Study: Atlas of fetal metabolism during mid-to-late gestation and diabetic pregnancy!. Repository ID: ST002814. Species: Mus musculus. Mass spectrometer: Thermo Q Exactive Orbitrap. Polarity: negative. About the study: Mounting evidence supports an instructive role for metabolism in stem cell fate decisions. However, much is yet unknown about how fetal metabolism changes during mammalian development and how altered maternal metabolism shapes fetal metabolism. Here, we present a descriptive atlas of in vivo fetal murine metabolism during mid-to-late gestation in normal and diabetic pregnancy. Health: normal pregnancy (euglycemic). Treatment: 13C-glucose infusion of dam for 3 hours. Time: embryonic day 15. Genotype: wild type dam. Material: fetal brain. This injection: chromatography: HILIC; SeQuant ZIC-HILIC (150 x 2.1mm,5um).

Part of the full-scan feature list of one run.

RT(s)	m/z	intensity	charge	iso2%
719	196.9022	1.1e5	-	-
719	94.9916	1.1e5	-	-
719	273.8826	1.1e5	-	-
719	290.8932	7.6e4	1	-
719	118.9255	7.2e4	-	-
719	222.9142	5.5e4	-	-
719	224.9148	5.2e4	-	-
719	274.8800	4.5e4	-	-
719	178.9020	3.7e4	-	-
719	286.0125	2.7e4	-	-
719	294.9034	2.2e4	-	-
719	345.1269	2.1e4	-	-
719	414.8443	1.4e4	-	-
719	336.8676	1.4e4	-	-
719	215.0464	1.3e4	-	-
722	114.9327	1.3e5	-	-
722	156.9418	1.0e5	-	-
722	323.1451	9.8e4	1	-
722	206.0457	7.1e4	-	-
722	250.0360	6.4e4	-	-
722	180.9569	4.3e4	-	-
722	246.9291	3.3e4	-	-
722	220.9354	3.1e4	-	-
722	176.9410	2.9e4	-	-
722	116.8945	2.0e4	-	-
722	272.0183	1.9e4	-	-
722	171.9590	1.5e4	-	-
722	280.9031	1.4e4	-	-
726	228.9310	6.6e4	-	-
726	250.9470	6.0e4	-	-
726	204.9121	5.9e4	-	-
726	328.9242	5.5e4	-	-
726	298.9128	4.9e4	-	-
726	134.9717	3.7e4	-	-
726	254.9185	3.3e4	-	-
726	314.8856	3.0e4	-	-
726	194.9390	2.9e4	-	-
726	368.8701	2.7e4	-	-
726	244.9050	2.6e4	-	-
726	270.8879	2.3e4	-	-
726	99.9242	2.2e4	-	-
726	156.9198	1.9e4	-	-
726	392.8625	1.7e4	-	-
726	116.9309	1.5e4	-	-
726	194.9122	1.5e4	-	-
726	268.0706	1.4e4	-	-
726	155.9457	1.4e4	-	-
726	156.9537	1.4e4	-	-
729	122.9662	1.9e5	-	-
729	188.9382	1.3e5	-	-
729	232.9238	1.3e5	-	-
729	154.9460	1.2e5	-	-
729	173.9564	9.5e4	1	-
729	174.9535	7.0e4	-	-
729	140.9768	6.7e4	-	-
729	166.9561	6.1e4	-	-
729	198.9532	5.7e4	-	-
729	206.9489	4.5e4	-	-
729	310.9014	2.4e4	-	-
729	312.0106	2.2e4	-	-
729	320.8948	2.0e4	-	-
729	116.9315	1.9e4	-	-
729	292.8907	1.7e4	-	-
729	257.9240	1.4e4	-	-
729	200.9409	1.3e4	-	-
732	184.9667	9.5e4	-	-
732	235.9528	8.5e4	-	-
732	276.9312	4.0e4	-	-
732	184.9851	3.6e4	-	-
732	94.9544	3.0e4	-	-
732	194.8339	2.6e4	-	-
732	184.9363	1.7e4	-	-
732	154.9585	1.7e4	-	-
732	233.9235	1.7e4	-	-
736	313.1850	1.1e5	-	-
736	285.0375	4.0e4	-	-
736	291.0546	4.0e4	-	-
736	336.8975	3.4e4	-	-
736	241.0854	3.2e4	-	-
736	351.0090	2.0e4	-	-
736	188.0918	1.4e4	-	-
739	185.0895	1.5e5	-	-
739	265.0566	1.3e5	-	-
739	229.0796	7.7e4	-	-
739	203.0876	6.4e4	-	-
739	115.9193	6.1e4	-	-
739	219.0654	5.9e4	-	-
739	182.9298	5.1e4	-	-
739	110.0229	5.0e4	-	-
739	251.0617	4.4e4	-	-
739	483.9839	3.6e4	-	-
739	223.0871	3.1e4	-	-
739	238.1077	2.9e4	-	-
739	457.0190	2.7e4	-	-
739	209.0083	2.7e4	-	-
739	243.0806	2.6e4	-	-
739	94.9691	2.4e4	-	-
739	243.0745	1.8e4	-	-
739	361.1495	1.7e4	-	-
739	138.9862	1.4e4	-	-
